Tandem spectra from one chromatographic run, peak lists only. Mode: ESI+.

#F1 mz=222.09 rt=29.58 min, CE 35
133.960   11, 204.027   100

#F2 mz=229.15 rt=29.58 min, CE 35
69.890   6, 116.018   100, 147.144   2, 182.796   23, 211.134   21, 219.883   3

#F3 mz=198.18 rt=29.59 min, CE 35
68.909   26, 80.895   29, 83.035   99, 92.944   25, 94.872   50, 97.039   100, 100.066   25, 106.988   94, 110.921   64, 113.996   50, 121.099   59, 128.167   68, 134.977   47, 142.143   25, 152.037   27, 156.117   52, 156.857   32, 163.046   38, 170.143   25, 179.967   100, 180.913   37, 189.040   27

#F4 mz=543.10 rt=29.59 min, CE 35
187.146   22, 214.918   26, 405.116   42, 424.491   39, 440.902   39, 467.818   23, 473.318   31, 483.757   24, 485.407   21, 490.904   31, 496.729   35, 497.344   42, 506.472   28, 519.302   100, 523.585   27, 524.286   57, 525.099   21, 527.581   65, 528.985   21, 530.646   32, 534.091   49, 534.978   19

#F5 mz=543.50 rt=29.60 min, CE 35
214.833   10, 229.142   14, 287.250   7, 374.838   20, 381.766   11, 415.057   7, 424.850   100, 435.712   19, 442.350   43, 470.322   9, 490.121   63, 496.476   13, 499.587   9, 501.727   20, 503.248   9, 507.956   8, 517.237   55, 522.855   38, 524.621   66, 531.575   50, 534.677   32, 536.298   10

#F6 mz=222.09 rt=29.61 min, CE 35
134.047   8, 204.022   100

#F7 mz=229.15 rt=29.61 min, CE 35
69.989   8, 115.903   100, 183.206   3, 206.798   7, 211.135   12, 212.025   3

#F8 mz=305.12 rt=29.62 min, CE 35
110.027   2, 229.105   2, 231.058   3, 241.092   3, 243.214   6, 259.067   28, 261.256   4, 269.242   4, 277.182   36, 287.156   100, 302.228   2

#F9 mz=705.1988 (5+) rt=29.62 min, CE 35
520.193   29, 576.290   54, 599.527   24, 632.340   42, 655.687   30, 779.674   26, 814.791   36, 863.694   15, 982.731   26, 1870.180   21, 1898.180   28, 1915.453   39, 1916.651   16, 1921.689   27, 1953.498   100, 1962.900   19, 1975.572   34, 1977.532   33, 1991.116   65, 1992.368   17, 1993.906   20, 1995.419   17

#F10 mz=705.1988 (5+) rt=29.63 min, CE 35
520.321   9, 576.110   10, 599.489   15, 632.306   10, 655.611   13, 692.491   7, 814.727   14, 863.763   22, 1906.603   10, 1907.987   13, 1909.285   6, 1932.152   8, 1953.220   18, 1957.471   100, 1961.318   54, 1964.519   12, 1969.192   8, 1969.914   11, 1974.190   24, 1981.789   15, 1985.501   30, 1988.981   16

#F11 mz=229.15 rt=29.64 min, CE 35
69.967   7, 115.968   100, 146.936   2, 183.143   12, 201.131   2, 210.915   6

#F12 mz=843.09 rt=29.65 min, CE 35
447.470   5, 504.098   13, 537.216   10, 592.533   24, 602.161   10, 625.720   14, 653.281   31, 695.751   12, 697.394   21, 704.334   5, 728.929   20, 729.544   9, 745.364   12, 756.131   33, 759.817   9, 769.783   20, 806.836   59, 817.972   100, 821.740   96, 822.421   60, 824.424   31, 826.579   32

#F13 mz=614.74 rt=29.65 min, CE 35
432.319   24, 450.135   50, 483.265   23, 486.355   31, 497.656   36, 499.586   36, 506.118   24, 514.461   25, 524.518   33, 545.954   23, 552.113   24, 565.922   22, 568.324   28, 569.713   100, 584.319   33, 587.573   69, 593.080   42, 597.237   23, 599.009   92, 600.273   28, 601.502   25, 605.899   22

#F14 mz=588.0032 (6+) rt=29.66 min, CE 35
472.078   14, 474.490   42, 520.484   23, 543.492   64, 576.079   38, 576.720   100, 632.665   49, 730.541   24, 731.358   20, 814.691   67, 815.636   17, 1902.515   23, 1927.718   36, 1932.602   44, 1944.468   23, 1950.068   24, 1952.324   35, 1953.738   42, 1955.264   19, 1977.777   23, 1988.296   41, 1991.264   87

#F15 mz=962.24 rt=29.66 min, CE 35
913.717   100

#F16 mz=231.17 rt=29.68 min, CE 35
86.000   100, 115.857   3, 117.934   6, 140.823   6, 142.054   3, 185.052   40, 189.942   4, 203.001   3, 213.079   46

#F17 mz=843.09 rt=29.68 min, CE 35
405.867   21, 535.076   48, 593.829   28, 651.904   47, 689.435   23, 715.421   28, 719.426   45, 727.557   17, 729.270   42, 737.579   46, 756.964   13, 780.033   76, 813.653   3, 821.438   78, 824.591   43, 825.534   100

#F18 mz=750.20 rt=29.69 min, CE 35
338.390   12, 361.355   6, 464.338   8, 561.257   13, 562.464   7, 575.227   19, 595.544   19, 601.908   36, 603.164   78, 622.608   10, 628.402   8, 654.468   13, 660.223   66, 660.852   7, 686.145   9, 693.058   16, 705.616   16, 711.630   100, 714.825   17, 728.774   16, 732.093   12, 739.775   19

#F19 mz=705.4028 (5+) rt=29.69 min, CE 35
520.241   21, 576.505   14, 599.701   11, 632.628   20, 655.728   8, 779.957   8, 814.857   15, 863.992   7, 982.814   8, 1896.514   20, 1918.800   14, 1935.142   20, 1939.821   8, 1951.739   7, 1955.580   8, 1959.151   24, 1968.984   14, 1971.977   21, 1973.512   21, 1976.126   100, 1978.055   56, 1998.869   32

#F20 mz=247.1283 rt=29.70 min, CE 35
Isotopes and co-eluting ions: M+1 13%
184.029   7, 186.091   3, 187.909   6, 202.150   25, 211.972   22, 213.117   9, 230.051   100, 231.101   3

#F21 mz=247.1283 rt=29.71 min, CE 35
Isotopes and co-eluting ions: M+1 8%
132.106   3, 183.082   7, 187.063   3, 201.060   28, 210.870   28, 212.120   9, 229.013   100

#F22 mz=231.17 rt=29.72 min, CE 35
68.959   2, 85.920   100, 116.002   2, 117.889   7, 140.892   12, 185.119   40, 202.895   4, 213.097   38, 221.823   2

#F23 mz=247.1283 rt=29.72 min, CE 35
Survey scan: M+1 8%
183.854   6, 202.150   23, 211.957   24, 213.098   6, 230.026   100, 231.100   4

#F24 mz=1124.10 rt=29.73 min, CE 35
442.494   14, 495.200   15, 498.372   9, 735.398   5, 1058.571   100, 1060.594   14

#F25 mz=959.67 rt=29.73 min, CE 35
442.519   72, 746.402   100, 843.598   27, 884.066   52, 888.116   39

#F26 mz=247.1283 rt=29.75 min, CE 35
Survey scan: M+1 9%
132.066   3, 182.972   7, 187.105   3, 201.178   28, 210.836   28, 212.107   7, 228.997   100, 230.028   2

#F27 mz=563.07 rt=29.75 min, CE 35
367.398   7, 446.224   6, 447.088   10, 464.332   6, 471.281   8, 479.561   82, 482.395   5, 495.247   6, 502.572   5, 506.464   4, 511.890   100, 512.684   8, 525.235   8, 529.485   5, 530.773   9, 532.786   4, 533.942   5, 534.743   6, 540.653   5, 544.343   10, 545.142   5, 554.044   10

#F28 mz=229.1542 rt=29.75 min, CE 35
68.953   2, 85.927   100, 118.029   9, 140.938   6, 147.050   2, 180.919   2, 184.978   38, 212.967   66

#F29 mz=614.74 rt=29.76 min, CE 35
241.783   100, 268.023   51, 307.193   22, 355.052   85, 369.032   12, 402.115   71, 436.060   42, 469.565   23, 496.452   10, 497.260   13, 513.596   95, 516.220   33, 529.060   29, 566.433   65, 570.511   90, 582.605   40, 584.437   72, 595.896   69, 597.306   62, 605.401   80, 606.586   64

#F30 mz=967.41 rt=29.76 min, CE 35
550.183   22, 641.211   100, 827.405   71

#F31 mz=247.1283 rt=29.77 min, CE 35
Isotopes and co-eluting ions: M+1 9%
131.985   4, 182.978   5, 187.044   3, 201.079   27, 210.829   25, 212.132   7, 229.060   100

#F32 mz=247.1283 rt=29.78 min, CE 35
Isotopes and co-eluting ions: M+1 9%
184.053   7, 188.041   3, 201.134   3, 202.135   31, 211.859   25, 213.088   10, 230.099   100, 231.149   3

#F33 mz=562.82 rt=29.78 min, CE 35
349.411   3, 367.357   4, 446.831   24, 464.399   3, 471.347   4, 482.813   3, 495.383   7, 501.237   4, 502.361   6, 504.931   3, 511.958   100, 512.984   3, 522.604   4, 527.165   3, 531.055   3, 534.231   7, 544.295   17, 545.286   7, 547.606   4, 549.786   3, 552.478   8, 553.702   6

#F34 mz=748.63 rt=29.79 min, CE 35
262.229   34, 290.282   20, 347.984   12, 399.227   22, 404.454   25, 574.325   94, 611.178   39, 623.232   29, 627.825   64, 643.448   37, 644.343   18, 673.171   48, 684.847   96, 712.753   19, 714.953   17, 716.130   44, 727.248   100, 729.210   75, 730.378   36, 739.585   28

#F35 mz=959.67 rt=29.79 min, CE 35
562.178   11, 713.346   15, 716.409   32, 746.036   14, 784.940   6, 860.005   49, 923.486   21, 933.012   100, 941.256   71

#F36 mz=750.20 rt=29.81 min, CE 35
356.935   13, 367.173   37, 474.131   22, 485.102   26, 497.228   21, 561.487   29, 562.338   20, 574.081   12, 574.994   19, 602.276   32, 603.290   35, 621.725   46, 628.046   19, 660.288   19, 669.566   28, 686.120   12, 705.936   53, 711.585   100, 712.752   22, 715.326   26, 729.665   25, 741.082   24

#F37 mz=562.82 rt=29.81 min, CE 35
240.026   6, 408.341   10, 414.083   5, 446.342   11, 447.066   8, 456.295   14, 464.206   4, 475.465   5, 479.828   84, 504.010   9, 509.460   10, 511.761   62, 512.451   100, 513.833   6, 526.273   9, 534.557   9, 537.534   16, 540.525   5, 543.145   32, 545.428   11, 549.319   15, 554.399   11

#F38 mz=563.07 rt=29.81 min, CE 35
367.189   10, 447.094   24, 456.653   4, 473.202   5, 479.652   96, 480.406   5, 484.254   6, 495.408   13, 502.478   8, 510.654   6, 511.858   100, 512.681   22, 515.808   5, 519.236   6, 522.113   6, 530.176   6, 533.984   18, 540.362   11, 544.194   9, 545.123   9, 551.480   10, 553.957   7

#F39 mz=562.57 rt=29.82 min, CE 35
367.298   5, 376.279   5, 395.267   6, 400.494   12, 439.801   14, 446.239   11, 470.435   17, 479.486   100, 482.417   14, 497.278   9, 531.123   32, 534.087   65, 536.407   3, 538.744   26, 544.226   45

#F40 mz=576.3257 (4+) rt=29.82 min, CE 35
413.207   11, 527.379   12, 544.269   26, 556.642   13, 624.610   100, 672.573   10, 683.205   12, 1795.382   12, 1825.307   11, 1855.672   28, 1895.737   37, 1913.554   30, 1916.413   16, 1918.243   15, 1922.013   14, 1931.876   13, 1967.094   18, 1982.820   86, 1990.594   29, 1991.215   51, 1996.718   67, 1999.178   11

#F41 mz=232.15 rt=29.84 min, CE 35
93.871   6, 172.974   100, 186.090   3, 188.138   30, 190.881   2, 214.133   3

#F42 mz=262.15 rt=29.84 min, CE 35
244.116   100

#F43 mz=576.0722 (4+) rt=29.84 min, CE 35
413.198   2, 624.531   11, 625.213   8, 1772.636   2, 1918.386   2, 1930.626   8, 1932.044   4, 1966.295   3, 1971.237   4, 1983.196   10, 1990.045   100, 1991.761   9

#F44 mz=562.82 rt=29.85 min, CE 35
270.291   6, 367.222   8, 398.150   8, 446.854   8, 447.785   7, 460.521   15, 475.242   10, 479.306   100, 480.012   25, 487.434   6, 501.152   7, 503.216   7, 511.922   60, 515.661   5, 517.685   11, 519.614   12, 525.207   11, 529.593   6, 536.840   9, 544.138   15, 550.873   5, 553.753   18

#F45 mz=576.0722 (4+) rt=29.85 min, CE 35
431.007   3, 535.707   4, 539.391   4, 567.287   4, 624.737   24, 682.017   4, 683.290   3, 1939.992   7, 1941.692   3, 1943.010   25, 1960.116   12, 1966.361   8, 1971.448   14, 1976.694   6, 1979.663   10, 1981.810   4, 1982.450   5, 1984.834   84, 1990.641   5, 1991.798   3, 1996.742   100, 1999.153   15

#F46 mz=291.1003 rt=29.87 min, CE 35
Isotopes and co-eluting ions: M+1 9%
144.902   46, 162.013   100, 227.980   3, 245.185   6, 273.141   11, 274.195   8, 281.745   3

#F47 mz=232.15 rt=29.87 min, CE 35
84.941   33, 93.993   3, 144.010   3, 172.965   100, 188.207   37, 190.952   2, 213.868   3

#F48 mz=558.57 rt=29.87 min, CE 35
259.907   7, 342.260   16, 395.809   5, 413.125   59, 431.052   43, 432.355   9, 460.101   21, 484.098   5, 500.062   9, 507.464   6, 511.920   100, 513.592   5, 517.544   16, 521.840   31, 526.289   13, 535.877   16, 538.301   5, 540.448   14, 543.798   16, 545.246   13, 548.489   9, 549.593   53

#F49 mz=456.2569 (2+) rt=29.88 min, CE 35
195.143   2, 213.080   4, 254.142   33, 255.306   2, 301.649   3, 310.192   23, 311.195   3, 350.413   24, 398.915   100, 407.277   15, 447.499   8, 505.322   12, 506.504   3, 538.612   2, 543.275   2, 561.288   2, 602.453   31, 603.455   12, 658.382   46, 659.463   14, 699.494   17, 700.402   3

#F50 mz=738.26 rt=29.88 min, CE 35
410.778   6, 424.329   21, 460.139   5, 470.780   4, 535.564   15, 589.239   100, 679.457   32, 702.255   19, 719.935   95, 729.494   9

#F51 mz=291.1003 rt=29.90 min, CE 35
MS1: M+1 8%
144.914   50, 161.944   100, 245.258   4, 255.150   2, 273.070   13, 274.171   9

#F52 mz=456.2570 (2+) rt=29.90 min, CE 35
195.238   2, 213.117   4, 254.215   29, 301.843   3, 310.105   18, 311.252   3, 350.437   29, 398.975   100, 407.284   12, 447.300   5, 447.955   2, 505.503   16, 506.554   3, 602.412   26, 603.479   9, 658.420   57, 659.397   11, 699.482   20, 700.547   5

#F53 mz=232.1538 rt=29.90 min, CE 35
84.883   24, 87.048   2, 93.966   6, 144.058   4, 154.802   3, 173.030   100, 188.023   36

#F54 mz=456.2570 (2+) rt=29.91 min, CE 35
213.214   8, 254.254   38, 301.572   7, 310.222   27, 311.327   4, 350.428   28, 398.990   100, 399.853   9, 407.367   15, 408.816   5, 447.204   8, 447.911   4, 505.405   15, 506.313   4, 516.790   4, 572.522   4, 602.488   31, 603.417   15, 658.446   64, 659.447   17, 699.484   22, 700.572   13

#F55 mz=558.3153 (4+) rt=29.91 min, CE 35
413.189   11, 431.160   7, 512.053   13, 526.223   7, 549.375   6, 595.088   6, 601.089   68, 625.014   7, 647.455   7, 1867.324   11, 1884.187   9, 1923.428   11, 1942.813   6, 1968.933   9, 1977.916   7, 1979.794   100, 1982.809   34, 1983.974   7, 1987.244   15, 1988.652   10, 1995.827   7, 1997.295   9

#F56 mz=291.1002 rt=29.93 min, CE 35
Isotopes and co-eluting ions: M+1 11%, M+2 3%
144.895   45, 162.001   100, 228.104   2, 245.200   4, 255.134   4, 273.168   11, 274.202   6

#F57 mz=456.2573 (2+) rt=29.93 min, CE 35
213.131   3, 254.221   29, 255.303   2, 310.177   18, 311.054   4, 350.335   25, 398.956   100, 407.323   9, 438.390   3, 445.414   2, 447.353   10, 448.087   3, 505.547   14, 506.397   2, 507.178   2, 602.463   30, 603.451   13, 658.421   56, 659.595   10, 699.539   10, 700.521   6

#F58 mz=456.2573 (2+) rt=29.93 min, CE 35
213.114   10, 254.234   55, 255.259   6, 310.189   36, 311.343   6, 350.497   47, 351.507   5, 398.812   100, 399.540   53, 407.384   20, 408.391   5, 447.233   14, 494.930   7, 505.438   28, 602.434   59, 603.477   21, 604.497   6, 658.411   85, 659.470   34, 660.525   9, 699.588   32, 700.521   9

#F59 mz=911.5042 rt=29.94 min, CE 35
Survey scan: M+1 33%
446.271   4, 561.166   11, 569.107   7, 585.552   2, 637.135   4, 658.408   25, 700.277   2, 701.719   8, 748.437   5, 755.387   36, 766.461   4, 797.644   13, 814.098   14, 814.710   40, 867.497   2, 893.619   91, 894.666   100, 895.370   6

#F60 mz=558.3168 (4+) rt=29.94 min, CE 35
460.173   9, 511.966   12, 549.453   18, 600.848   47, 601.616   19, 647.762   14, 658.472   10, 1748.941   26, 1798.787   22, 1909.370   36, 1927.439   10, 1933.449   10, 1949.192   100, 1952.637   35, 1953.458   11, 1960.661   31, 1962.557   15, 1984.100   12, 1985.852   12, 1993.223   25, 1995.497   46, 1999.105   22

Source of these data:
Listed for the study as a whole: food metagenome, blank sample
Instrument: LTQ-FT (Thermo Fisher Scientific)
Run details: food: Pork sausage Vienna; organism: food metagenome
Title: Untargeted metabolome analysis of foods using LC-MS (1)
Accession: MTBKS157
